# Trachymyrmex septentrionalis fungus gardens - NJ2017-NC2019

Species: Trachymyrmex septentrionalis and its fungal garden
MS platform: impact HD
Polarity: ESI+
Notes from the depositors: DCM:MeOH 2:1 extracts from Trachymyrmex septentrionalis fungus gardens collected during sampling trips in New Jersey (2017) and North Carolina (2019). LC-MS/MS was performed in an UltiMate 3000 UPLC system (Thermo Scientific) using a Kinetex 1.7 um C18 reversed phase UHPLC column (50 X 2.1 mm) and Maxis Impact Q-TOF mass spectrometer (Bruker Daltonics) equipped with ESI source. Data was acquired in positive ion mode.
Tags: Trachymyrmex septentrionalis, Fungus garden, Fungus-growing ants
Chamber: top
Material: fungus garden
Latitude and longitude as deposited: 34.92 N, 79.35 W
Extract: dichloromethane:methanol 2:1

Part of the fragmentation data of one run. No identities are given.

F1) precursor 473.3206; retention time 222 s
mz | rel. int.
:--- | :---
133.077 | 296
135.093 | 227
145.079 | 281
159.095 | 259
173.112 | 309
187.129 | 247
453.332 | 231
455.310 | 264
471.341 | 237
473.322 | 1000

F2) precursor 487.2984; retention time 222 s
mz | rel. int.
:--- | :---
121.075 | 790
145.078 | 839
147.093 | 703
173.111 | 725
187.130 | 782
453.330 | 969
471.341 | 796
485.270 | 713
485.322 | 1000
487.298 | 999

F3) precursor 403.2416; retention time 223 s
mz | rel. int.
:--- | :---
133.076 | 300
157.080 | 282
159.095 | 265
173.076 | 281
197.114 | 278
211.131 | 281
367.219 | 447
385.229 | 370
401.224 | 308
403.240 | 1000

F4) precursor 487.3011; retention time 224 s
mz | rel. int.
:--- | :---
109.074 | 813
133.077 | 925
145.078 | 943
159.095 | 1000
173.112 | 948
187.129 | 791
453.332 | 951
469.326 | 805
485.279 | 908
485.319 | 863

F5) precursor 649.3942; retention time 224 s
mz | rel. int.
:--- | :---
370.241 | 111
423.324 | 133
441.331 | 226
451.316 | 188
469.327 | 1000
470.330 | 315
485.322 | 389
487.337 | 655
488.342 | 236
647.372 | 150

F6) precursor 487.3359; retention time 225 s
mz | rel. int.
:--- | :---
133.077 | 169
159.095 | 183
173.113 | 189
174.104 | 234
187.129 | 187
441.258 | 172
469.327 | 213
485.281 | 190
485.315 | 167
487.339 | 1000

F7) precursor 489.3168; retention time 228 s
mz | rel. int.
:--- | :---
133.077 | 779
145.078 | 668
147.094 | 675
159.095 | 921
161.111 | 593
171.098 | 566
187.129 | 1000
471.307 | 677
487.296 | 952
489.313 | 637

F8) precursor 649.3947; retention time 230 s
mz | rel. int.
:--- | :---
423.321 | 33
439.317 | 31
441.331 | 45
451.318 | 64
469.327 | 144
470.333 | 56
485.324 | 78
487.339 | 1000
488.342 | 358
489.346 | 54

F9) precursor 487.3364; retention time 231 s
mz | rel. int.
:--- | :---
133.077 | 274
145.079 | 347
159.095 | 284
161.111 | 256
173.113 | 444
187.129 | 299
469.328 | 285
471.305 | 294
485.281 | 371
487.338 | 1000

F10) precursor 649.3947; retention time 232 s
mz | rel. int.
:--- | :---
439.315 | 69
451.315 | 125
467.312 | 95
469.327 | 313
470.330 | 94
485.323 | 911
486.327 | 297
487.338 | 1000
488.342 | 360
647.376 | 137

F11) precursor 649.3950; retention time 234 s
mz | rel. int.
:--- | :---
433.305 | 37
451.317 | 126
452.318 | 45
469.327 | 104
485.322 | 195
486.325 | 53
487.339 | 1000
488.342 | 358
489.345 | 63
647.376 | 39

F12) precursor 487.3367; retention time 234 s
mz | rel. int.
:--- | :---
133.077 | 255
145.078 | 290
147.094 | 317
159.095 | 265
173.113 | 355
187.129 | 363
469.328 | 256
485.279 | 241
485.323 | 396
487.338 | 1000

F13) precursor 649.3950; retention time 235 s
mz | rel. int.
:--- | :---
433.303 | 48
451.316 | 125
452.320 | 44
467.313 | 149
469.327 | 100
485.323 | 1000
486.326 | 278
487.337 | 698
488.342 | 232
647.378 | 221

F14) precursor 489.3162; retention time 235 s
mz | rel. int.
:--- | :---
121.075 | 344
133.077 | 333
135.093 | 392
145.078 | 352
147.094 | 330
159.095 | 374
161.111 | 377
173.112 | 357
187.128 | 368
487.337 | 1000

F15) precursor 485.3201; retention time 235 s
mz | rel. int.
:--- | :---
119.059 | 646
121.075 | 604
133.077 | 570
135.092 | 595
147.094 | 611
159.096 | 715
161.111 | 569
173.112 | 799
187.129 | 569
485.323 | 1000

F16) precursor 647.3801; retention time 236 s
mz | rel. int.
:--- | :---
421.305 | 48
439.315 | 46
467.312 | 185
468.317 | 63
469.326 | 51
485.323 | 1000
486.327 | 348
487.334 | 177
645.332 | 34
647.379 | 182

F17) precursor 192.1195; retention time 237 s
mz | rel. int.
:--- | :---
91.025 | 404
92.029 | 45
105.006 | 34
105.043 | 47
107.021 | 41
109.038 | 110
119.023 | 1000
120.026 | 83
162.034 | 89
192.120 | 78

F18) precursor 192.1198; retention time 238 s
mz | rel. int.
:--- | :---
72.012 | 66
77.007 | 72
91.025 | 697
100.047 | 134
107.023 | 85
109.038 | 104
119.024 | 1000
120.028 | 129
131.060 | 88
135.020 | 91

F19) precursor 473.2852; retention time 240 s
mz | rel. int.
:--- | :---
107.058 | 493
121.075 | 500
133.077 | 614
135.093 | 483
147.094 | 670
159.096 | 513
173.112 | 596
427.278 | 1000
471.306 | 591
473.286 | 695

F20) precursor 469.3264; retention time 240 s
mz | rel. int.
:--- | :---
119.060 | 723
121.076 | 706
133.077 | 770
145.079 | 790
147.093 | 699
159.095 | 1000
161.111 | 758
173.113 | 816
187.129 | 789
201.147 | 665

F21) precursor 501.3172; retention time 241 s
mz | rel. int.
:--- | :---
133.077 | 143
159.095 | 131
173.112 | 197
175.127 | 169
189.145 | 126
190.031 | 192
455.310 | 130
483.306 | 152
499.302 | 161
501.317 | 1000

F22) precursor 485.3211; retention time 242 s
mz | rel. int.
:--- | :---
119.059 | 851
133.076 | 865
135.092 | 719
145.078 | 730
159.094 | 795
173.112 | 1000
175.128 | 917
187.129 | 996
483.270 | 974
485.321 | 764

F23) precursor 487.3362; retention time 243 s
mz | rel. int.
:--- | :---
121.075 | 159
133.077 | 164
135.093 | 162
145.078 | 158
159.095 | 152
173.111 | 174
175.128 | 199
187.129 | 199
189.145 | 161
487.338 | 1000

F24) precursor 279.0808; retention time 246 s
mz | rel. int.
:--- | :---
171.016 | 29
173.031 | 133
201.029 | 1000
202.032 | 116
219.041 | 707
220.044 | 70
279.081 | 830

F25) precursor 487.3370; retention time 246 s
mz | rel. int.
:--- | :---
119.060 | 383
121.075 | 398
133.077 | 407
159.095 | 506
161.111 | 392
173.112 | 508
187.129 | 569
189.145 | 492
205.141 | 464
487.338 | 1000

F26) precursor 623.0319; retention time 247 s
mz | rel. int.
:--- | :---
331.944 | 105
393.965 | 178
413.971 | 145
415.966 | 122
455.983 | 161
475.992 | 197
477.986 | 358
540.004 | 904
558.014 | 310
623.032 | 1000

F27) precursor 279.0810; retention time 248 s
mz | rel. int.
:--- | :---
171.014 | 30
173.031 | 139
183.016 | 25
201.029 | 1000
202.032 | 106
219.041 | 683
220.045 | 87
279.081 | 788

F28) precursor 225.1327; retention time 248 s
mz | rel. int.
:--- | :---
109.037 | 50
149.036 | 48
149.074 | 67
168.056 | 43
177.071 | 100
195.084 | 242
207.014 | 40
208.995 | 57
210.108 | 217
225.132 | 1000

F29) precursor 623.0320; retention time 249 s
mz | rel. int.
:--- | :---
331.944 | 120
393.965 | 175
413.971 | 145
415.966 | 120
455.982 | 193
475.990 | 190
477.987 | 323
540.005 | 924
558.015 | 294
623.032 | 1000

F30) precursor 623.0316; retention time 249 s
mz | rel. int.
:--- | :---
393.964 | 185
413.972 | 129
415.967 | 119
455.982 | 185
475.991 | 189
477.985 | 332
540.004 | 938
541.007 | 118
558.016 | 278
623.032 | 1000

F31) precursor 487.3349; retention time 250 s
mz | rel. int.
:--- | :---
121.075 | 516
133.077 | 591
135.092 | 475
145.078 | 480
147.094 | 505
159.095 | 542
187.129 | 707
189.145 | 675
469.324 | 565
487.339 | 1000

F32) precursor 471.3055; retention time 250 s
mz | rel. int.
:--- | :---
133.077 | 1000
145.078 | 994
147.094 | 843
159.095 | 938
173.111 | 861
187.129 | 855
189.145 | 943
201.148 | 877
457.327 | 914
469.280 | 906

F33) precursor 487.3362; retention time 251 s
mz | rel. int.
:--- | :---
119.060 | 559
121.076 | 571
133.077 | 560
145.078 | 568
159.095 | 693
173.112 | 722
187.129 | 632
189.145 | 576
469.327 | 570
487.337 | 1000

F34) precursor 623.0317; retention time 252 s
mz | rel. int.
:--- | :---
331.945 | 108
393.964 | 183
413.972 | 113
415.965 | 116
455.984 | 146
475.990 | 205
477.985 | 348
540.004 | 837
558.016 | 272
623.031 | 1000

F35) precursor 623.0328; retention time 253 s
mz | rel. int.
:--- | :---
331.945 | 100
393.963 | 196
413.970 | 100
415.967 | 121
455.982 | 173
475.989 | 180
477.985 | 354
540.004 | 912
558.015 | 316
623.032 | 1000

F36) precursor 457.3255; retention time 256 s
mz | rel. int.
:--- | :---
107.059 | 733
119.060 | 824
133.077 | 1000
135.093 | 747
147.094 | 789
161.112 | 636
175.128 | 819
187.129 | 712
371.252 | 652
457.325 | 936

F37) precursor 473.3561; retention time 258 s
mz | rel. int.
:--- | :---
133.077 | 425
135.092 | 422
161.111 | 391
173.112 | 387
175.127 | 390
177.143 | 400
189.144 | 687
203.162 | 592
205.141 | 1000
471.342 | 891

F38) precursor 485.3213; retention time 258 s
mz | rel. int.
:--- | :---
119.060 | 246
133.077 | 388
173.112 | 307
187.129 | 341
205.141 | 253
233.139 | 325
370.243 | 394
439.317 | 311
483.306 | 460
485.323 | 1000

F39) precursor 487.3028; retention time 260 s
mz | rel. int.
:--- | :---
133.077 | 461
173.112 | 462
175.128 | 568
187.129 | 494
189.144 | 484
205.141 | 419
370.242 | 733
441.331 | 476
469.325 | 674
485.322 | 1000

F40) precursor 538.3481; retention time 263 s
mz | rel. int.
:--- | :---
86.066 | 30
104.079 | 181
124.975 | 36
184.054 | 1000
185.058 | 66
258.096 | 20
502.327 | 24
520.336 | 184
521.340 | 55

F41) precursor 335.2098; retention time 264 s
mz | rel. int.
:--- | :---
93.040 | 158
95.057 | 142
105.042 | 135
107.059 | 120
111.051 | 103
119.059 | 120
135.090 | 106
207.081 | 132
333.195 | 738
335.210 | 1000

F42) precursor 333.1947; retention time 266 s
mz | rel. int.
:--- | :---
81.038 | 121
91.026 | 130
93.040 | 164
95.058 | 177
107.058 | 172
135.092 | 135
207.081 | 955
221.099 | 147
331.179 | 129
333.194 | 1000

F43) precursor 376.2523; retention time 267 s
mz | rel. int.
:--- | :---
208.128 | 46
209.112 | 207
218.113 | 84
219.097 | 34
275.163 | 138
292.190 | 289
293.176 | 168
302.176 | 336
303.178 | 62
376.252 | 1000

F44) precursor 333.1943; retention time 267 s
mz | rel. int.
:--- | :---
95.058 | 153
107.059 | 116
109.074 | 148
119.059 | 88
123.054 | 96
147.096 | 118
207.083 | 1000
208.084 | 99
221.098 | 237
333.195 | 891

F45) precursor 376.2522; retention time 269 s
mz | rel. int.
:--- | :---
208.127 | 58
209.112 | 187
218.113 | 80
275.163 | 180
292.191 | 246
293.175 | 143
302.176 | 323
303.178 | 105
358.238 | 58
376.252 | 1000

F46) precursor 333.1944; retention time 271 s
mz | rel. int.
:--- | :---
95.055 | 104
105.042 | 115
107.058 | 128
119.059 | 136
135.091 | 115
145.078 | 101
147.094 | 130
159.094 | 107
161.112 | 114
333.193 | 1000

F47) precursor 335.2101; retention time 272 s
mz | rel. int.
:--- | :---
95.056 | 112
107.059 | 78
119.059 | 115
121.075 | 76
131.061 | 71
145.078 | 121
147.095 | 83
149.069 | 81
333.195 | 1000
335.211 | 870

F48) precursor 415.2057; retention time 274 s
mz | rel. int.
:--- | :---
91.024 | 51
105.042 | 21
107.058 | 111
119.060 | 1000
120.063 | 99
133.040 | 29
135.056 | 127

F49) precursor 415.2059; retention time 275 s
mz | rel. int.
:--- | :---
91.024 | 42
107.058 | 112
117.043 | 22
119.060 | 1000
120.063 | 131
133.041 | 26
135.057 | 134

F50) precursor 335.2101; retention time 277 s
mz | rel. int.
:--- | :---
81.040 | 59
93.040 | 54
107.058 | 53
145.081 | 65
157.081 | 53
271.194 | 53
294.229 | 69
302.168 | 61
333.196 | 165
335.210 | 1000

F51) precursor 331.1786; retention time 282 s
mz | rel. int.
:--- | :---
81.038 | 57
91.025 | 56
93.040 | 55
95.055 | 80
105.044 | 55
107.058 | 73
109.074 | 55
121.077 | 73
133.075 | 68
331.178 | 1000

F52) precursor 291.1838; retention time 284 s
mz | rel. int.
:--- | :---
79.023 | 554
93.041 | 489
121.076 | 418
145.078 | 378
147.094 | 340
151.090 | 1000
163.092 | 484
165.106 | 448
177.073 | 406
291.182 | 383

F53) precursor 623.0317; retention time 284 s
mz | rel. int.
:--- | :---
393.963 | 196
413.971 | 112
415.967 | 130
455.982 | 169
475.991 | 207
477.987 | 351
540.004 | 860
541.008 | 109
558.016 | 303
623.032 | 1000

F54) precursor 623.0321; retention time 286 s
mz | rel. int.
:--- | :---
331.944 | 104
393.964 | 172
413.970 | 113
415.967 | 137
455.984 | 159
475.990 | 177
477.985 | 311
540.005 | 871
558.015 | 283
623.032 | 1000

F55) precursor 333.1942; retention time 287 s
mz | rel. int.
:--- | :---
93.041 | 76
95.056 | 155
105.042 | 150
119.058 | 100
121.076 | 74
133.075 | 206
151.089 | 66
202.089 | 88
331.179 | 140
333.195 | 1000

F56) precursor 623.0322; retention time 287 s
mz | rel. int.
:--- | :---
331.945 | 107
393.965 | 179
413.970 | 110
415.966 | 113
455.982 | 172
475.990 | 214
477.986 | 339
540.004 | 883
558.016 | 257
623.032 | 1000

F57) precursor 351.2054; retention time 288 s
mz | rel. int.
:--- | :---
95.053 | 352
107.057 | 506
109.075 | 402
123.051 | 364
135.094 | 450
165.071 | 414
166.076 | 482
195.081 | 1000
221.097 | 467
349.191 | 645

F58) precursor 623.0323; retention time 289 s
mz | rel. int.
:--- | :---
331.944 | 115
393.963 | 215
413.971 | 138
415.966 | 143
455.983 | 175
475.989 | 201
477.985 | 375
540.004 | 973
558.015 | 307
623.031 | 1000

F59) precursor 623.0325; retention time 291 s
mz | rel. int.
:--- | :---
393.965 | 201
413.971 | 115
415.967 | 116
455.983 | 165
475.990 | 172
477.987 | 289
540.004 | 836
541.010 | 113
558.015 | 295
623.032 | 1000

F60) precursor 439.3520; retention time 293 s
mz | rel. int.
:--- | :---
109.074 | 145
119.059 | 156
121.075 | 155
133.077 | 179
135.092 | 172
147.094 | 160
189.144 | 393
191.161 | 494
203.162 | 1000
204.165 | 183

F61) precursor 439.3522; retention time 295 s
mz | rel. int.
:--- | :---
121.076 | 148
133.077 | 151
135.093 | 212
147.094 | 199
189.145 | 380
191.161 | 592
203.162 | 1000
204.165 | 188
205.177 | 128
249.170 | 136

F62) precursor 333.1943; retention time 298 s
mz | rel. int.
:--- | :---
95.055 | 106
107.056 | 90
109.075 | 78
115.012 | 66
149.072 | 87
159.093 | 90
185.111 | 86
202.089 | 81
276.145 | 153
333.194 | 1000

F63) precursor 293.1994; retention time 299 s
mz | rel. int.
:--- | :---
81.038 | 102
95.018 | 144
95.058 | 96
149.073 | 93
151.088 | 114
165.071 | 181
233.138 | 269
249.170 | 1000
250.176 | 121
293.198 | 135

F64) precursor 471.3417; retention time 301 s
mz | rel. int.
:--- | :---
119.060 | 721
133.077 | 681
159.095 | 688
161.111 | 668
173.112 | 702
175.128 | 740
187.130 | 856
189.145 | 1000
201.147 | 756
471.344 | 961

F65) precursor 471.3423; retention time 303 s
mz | rel. int.
:--- | :---
119.059 | 899
121.075 | 784
133.078 | 793
135.092 | 801
159.096 | 729
161.112 | 743
175.128 | 737
187.130 | 781
189.145 | 1000
201.146 | 899

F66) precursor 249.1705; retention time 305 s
mz | rel. int.
:--- | :---
105.043 | 46
124.061 | 185
133.041 | 85
137.035 | 489
138.039 | 56
148.064 | 59
175.092 | 40
193.103 | 1000
194.109 | 82
249.170 | 441

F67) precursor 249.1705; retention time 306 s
mz | rel. int.
:--- | :---
124.062 | 152
125.064 | 33
137.035 | 277
148.062 | 51
175.090 | 56
193.104 | 1000
194.105 | 162
249.170 | 399

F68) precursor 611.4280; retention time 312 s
mz | rel. int.
:--- | :---
315.146 | 39
317.199 | 1000
318.203 | 203
319.211 | 47
551.226 | 34
609.271 | 70

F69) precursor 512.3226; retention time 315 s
mz | rel. int.
:--- | :---
89.029 | 25
133.061 | 34
135.092 | 9
144.054 | 28
166.067 | 16
177.093 | 23
221.124 | 12
509.317 | 77
510.326 | 46
512.321 | 1000

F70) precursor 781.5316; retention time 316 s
mz | rel. int.
:--- | :---
89.031 | 6
133.062 | 6
317.199 | 9
321.231 | 16
481.287 | 19
482.296 | 8
483.301 | 11
781.531 | 1000

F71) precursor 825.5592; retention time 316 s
mz | rel. int.
:--- | :---
89.030 | 5
133.060 | 10
177.092 | 5
184.055 | 12
497.286 | 16
498.284 | 6
825.558 | 1000

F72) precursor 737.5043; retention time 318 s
mz | rel. int.
:--- | :---
184.054 | 5
737.504 | 1000

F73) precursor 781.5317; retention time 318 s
mz | rel. int.
:--- | :---
184.054 | 9
321.230 | 13
481.286 | 8
483.303 | 9
781.532 | 1000

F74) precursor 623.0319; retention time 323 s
mz | rel. int.
:--- | :---
393.963 | 164
413.971 | 126
415.967 | 123
455.983 | 207
475.990 | 191
477.985 | 354
540.004 | 955
541.006 | 119
558.017 | 324
623.032 | 1000

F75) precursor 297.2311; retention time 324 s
mz | rel. int.
:--- | :---
93.040 | 240
95.056 | 198
107.059 | 249
109.074 | 240
121.075 | 242
135.092 | 242
153.105 | 340
169.137 | 366
183.119 | 1000
251.220 | 198

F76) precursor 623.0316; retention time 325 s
mz | rel. int.
:--- | :---
331.944 | 111
393.964 | 180
413.970 | 116
415.964 | 145
455.982 | 174
475.990 | 228
477.985 | 339
540.004 | 991
558.015 | 326
623.032 | 1000

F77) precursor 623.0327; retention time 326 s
mz | rel. int.
:--- | :---
331.944 | 86
393.964 | 150
413.972 | 125
415.967 | 116
455.984 | 146
475.990 | 184
477.986 | 294
540.004 | 851
558.016 | 261
623.031 | 1000

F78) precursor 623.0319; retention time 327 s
mz | rel. int.
:--- | :---
331.945 | 126
393.965 | 204
413.971 | 135
415.966 | 130
455.984 | 202
475.990 | 191
477.985 | 351
540.004 | 938
558.015 | 287
623.032 | 1000

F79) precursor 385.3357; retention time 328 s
mz | rel. int.
:--- | :---
81.039 | 162
84.014 | 290
102.027 | 266
130.026 | 744
148.038 | 515
268.287 | 1000
269.292 | 189
292.286 | 216
310.300 | 477
311.293 | 146

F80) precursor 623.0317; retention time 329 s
mz | rel. int.
:--- | :---
331.945 | 129
393.963 | 249
413.970 | 157
415.968 | 147
455.984 | 194
475.989 | 231
477.986 | 377
540.004 | 1000
558.015 | 358
623.031 | 987

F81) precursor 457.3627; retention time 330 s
mz | rel. int.
:--- | :---
95.056 | 281
107.058 | 245
109.073 | 295
123.093 | 256
133.077 | 267
189.145 | 272
203.160 | 283
317.166 | 320
455.345 | 1000
457.362 | 644

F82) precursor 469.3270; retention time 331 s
mz | rel. int.
:--- | :---
133.064 | 22
175.127 | 43
189.144 | 41
235.154 | 44
423.317 | 23
467.346 | 1000
469.331 | 78

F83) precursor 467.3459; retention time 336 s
mz | rel. int.
:--- | :---
95.056 | 40
109.072 | 51
133.077 | 35
147.093 | 44
175.128 | 58
189.144 | 54
464.314 | 41
465.291 | 57
465.331 | 129
467.344 | 1000

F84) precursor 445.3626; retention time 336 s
mz | rel. int.
:--- | :---
95.057 | 164
107.059 | 269
109.074 | 203
133.077 | 135
161.074 | 161
201.109 | 189
428.420 | 1000
429.426 | 269
443.326 | 620
445.361 | 383

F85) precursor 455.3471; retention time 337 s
mz | rel. int.
:--- | :---
107.058 | 182
109.074 | 256
135.093 | 207
147.095 | 243
161.111 | 191
187.130 | 175
203.162 | 205
207.158 | 533
453.289 | 191
455.347 | 1000

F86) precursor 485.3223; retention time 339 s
mz | rel. int.
:--- | :---
193.104 | 433
369.306 | 438
393.306 | 146
411.317 | 390
439.317 | 1000
440.320 | 416
482.332 | 144
482.366 | 279
483.311 | 281
485.322 | 758

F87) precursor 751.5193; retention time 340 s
mz | rel. int.
:--- | :---
140.042 | 9
184.054 | 117
425.207 | 16
570.520 | 10
571.521 | 13
576.507 | 9
749.404 | 15
749.484 | 27
749.606 | 9
751.521 | 1000

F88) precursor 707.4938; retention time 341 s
mz | rel. int.
:--- | :---
184.054 | 373
185.059 | 58
704.483 | 10
705.419 | 8
705.481 | 9
707.493 | 1000

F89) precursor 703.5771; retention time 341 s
mz | rel. int.
:--- | :---
89.029 | 37
124.975 | 29
133.061 | 44
177.090 | 24
184.054 | 1000
185.057 | 55
503.300 | 24

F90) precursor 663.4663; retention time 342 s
mz | rel. int.
:--- | :---
89.030 | 6
184.054 | 29
661.381 | 8
661.422 | 11
663.466 | 1000

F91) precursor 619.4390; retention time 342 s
mz | rel. int.
:--- | :---
393.964 | 102
413.971 | 72
415.965 | 87
455.981 | 92
475.990 | 96
477.986 | 186
540.004 | 500
541.008 | 52
558.014 | 168
619.439 | 1000

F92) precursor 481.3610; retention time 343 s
mz | rel. int.
:--- | :---
91.024 | 19
95.056 | 16
133.077 | 63
149.074 | 40
325.201 | 20
353.202 | 28
371.210 | 83
372.215 | 20
479.272 | 173
481.361 | 1000

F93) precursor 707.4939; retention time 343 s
mz | rel. int.
:--- | :---
184.054 | 500
185.057 | 74
186.061 | 18
259.156 | 17
704.474 | 13
705.486 | 11
707.494 | 1000

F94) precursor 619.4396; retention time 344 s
mz | rel. int.
:--- | :---
331.943 | 75
393.964 | 167
413.972 | 90
415.965 | 71
455.983 | 141
475.991 | 136
477.985 | 238
540.004 | 657
558.014 | 226
619.440 | 1000

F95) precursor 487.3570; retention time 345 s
mz | rel. int.
:--- | :---
91.024 | 21
105.041 | 10
133.077 | 152
147.058 | 12
149.074 | 42
153.069 | 9
469.327 | 15
484.307 | 10
485.311 | 9
487.357 | 1000

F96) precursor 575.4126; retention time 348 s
mz | rel. int.
:--- | :---
184.053 | 64
397.343 | 256
398.339 | 129
517.336 | 27
526.215 | 33
573.388 | 23
575.411 | 1000

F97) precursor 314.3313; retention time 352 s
mz | rel. int.
:--- | :---
87.017 | 56
93.042 | 72
256.252 | 108
296.322 | 322
297.326 | 123
314.332 | 1000

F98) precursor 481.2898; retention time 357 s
mz | rel. int.
:--- | :---
167.051 | 32
355.216 | 503
356.221 | 78
373.228 | 25
383.325 | 50
478.307 | 19
479.226 | 30
479.268 | 25
479.319 | 75
481.288 | 1000

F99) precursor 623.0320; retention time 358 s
mz | rel. int.
:--- | :---
331.944 | 122
393.965 | 221
413.970 | 150
415.969 | 124
455.982 | 171
475.990 | 221
477.986 | 381
540.004 | 969
558.015 | 320
623.032 | 1000

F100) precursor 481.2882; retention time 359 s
mz | rel. int.
:--- | :---
89.029 | 47
153.070 | 28
168.045 | 128
355.215 | 398
356.216 | 110
478.293 | 33
478.332 | 81
479.306 | 86
479.346 | 146
481.288 | 1000

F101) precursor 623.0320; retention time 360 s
mz | rel. int.
:--- | :---
331.944 | 119
393.963 | 231
413.972 | 167
415.967 | 134
455.982 | 206
475.990 | 231
477.984 | 384
540.004 | 957
558.014 | 324
623.031 | 1000

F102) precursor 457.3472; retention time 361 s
mz | rel. int.
:--- | :---
95.056 | 40
189.146 | 31
191.161 | 30
421.344 | 124
422.346 | 40
437.335 | 150
438.342 | 49
439.348 | 62
455.349 | 688
457.346 | 1000

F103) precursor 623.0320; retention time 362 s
mz | rel. int.
:--- | :---
331.945 | 138
393.964 | 238
413.972 | 134
415.966 | 113
455.983 | 186
475.990 | 215
477.985 | 371
540.004 | 965
558.015 | 323
623.032 | 1000

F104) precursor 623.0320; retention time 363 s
mz | rel. int.
:--- | :---
331.945 | 111
393.963 | 184
413.972 | 144
415.967 | 108
455.983 | 167
475.990 | 189
477.985 | 325
540.003 | 921
558.014 | 285
623.031 | 1000

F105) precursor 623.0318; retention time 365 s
mz | rel. int.
:--- | :---
331.943 | 113
393.964 | 228
413.971 | 136
415.967 | 138
455.984 | 173
475.990 | 235
477.986 | 367
540.004 | 920
558.013 | 343
623.031 | 1000

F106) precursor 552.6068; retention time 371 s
mz | rel. int.
:--- | :---
223.047 | 53
284.998 | 50
296.319 | 386
297.325 | 118
300.314 | 68
355.060 | 60
534.590 | 91
535.599 | 49
550.627 | 53
552.606 | 1000

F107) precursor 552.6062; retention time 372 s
mz | rel. int.
:--- | :---
223.047 | 142
225.027 | 112
284.996 | 78
296.320 | 580
297.324 | 103
299.050 | 109
355.061 | 209
534.593 | 84
550.622 | 59
552.606 | 1000

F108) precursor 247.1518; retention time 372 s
mz | rel. int.
:--- | :---
83.030 | 54
124.062 | 1000
125.064 | 60
148.063 | 166
165.094 | 151

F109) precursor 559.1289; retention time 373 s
mz | rel. int.
:--- | :---
225.050 | 55
227.027 | 88
284.996 | 62
299.047 | 61
356.066 | 66
357.061 | 220
358.059 | 71
375.070 | 56
556.405 | 74
559.130 | 1000

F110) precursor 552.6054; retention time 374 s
mz | rel. int.
:--- | :---
223.048 | 205
225.027 | 117
284.996 | 109
296.320 | 502
297.324 | 137
299.050 | 217
355.063 | 210
534.594 | 101
550.627 | 64
552.606 | 1000

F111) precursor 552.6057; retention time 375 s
mz | rel. int.
:--- | :---
223.047 | 111
225.027 | 91
284.999 | 80
296.319 | 647
297.322 | 110
299.051 | 118
300.316 | 63
355.062 | 159
534.594 | 66
552.607 | 1000

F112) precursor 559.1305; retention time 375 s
mz | rel. int.
:--- | :---
223.046 | 67
268.978 | 48
283.251 | 55
286.003 | 46
299.050 | 46
300.055 | 43
301.054 | 106
357.065 | 140
559.127 | 1000

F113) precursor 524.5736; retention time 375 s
mz | rel. int.
:--- | :---
268.287 | 460
269.294 | 81
272.284 | 74
296.320 | 346
297.325 | 106
298.331 | 26
506.562 | 86
507.566 | 53
522.596 | 240
524.574 | 1000

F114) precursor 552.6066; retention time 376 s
mz | rel. int.
:--- | :---
142.915 | 39
296.320 | 621
297.322 | 146
299.051 | 56
300.314 | 59
355.065 | 42
534.597 | 76
535.600 | 53
550.628 | 69
552.606 | 1000

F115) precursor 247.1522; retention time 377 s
mz | rel. int.
:--- | :---
83.028 | 46
107.032 | 79
124.062 | 1000
125.066 | 68
148.065 | 233
165.093 | 127
189.093 | 45

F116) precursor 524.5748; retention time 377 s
mz | rel. int.
:--- | :---
268.286 | 462
269.289 | 50
272.284 | 47
296.319 | 405
297.325 | 98
469.360 | 40
506.564 | 102
507.566 | 37
522.591 | 212
524.575 | 1000

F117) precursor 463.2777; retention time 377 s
mz | rel. int.
:--- | :---
173.112 | 35
184.054 | 40
223.044 | 43
355.216 | 322
356.224 | 100
461.300 | 57
461.472 | 42
463.277 | 1000

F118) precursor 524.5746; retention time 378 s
mz | rel. int.
:--- | :---
268.286 | 452
269.290 | 79
272.279 | 34
296.321 | 369
297.323 | 112
300.315 | 35
506.562 | 52
507.566 | 61
522.594 | 347
524.574 | 1000
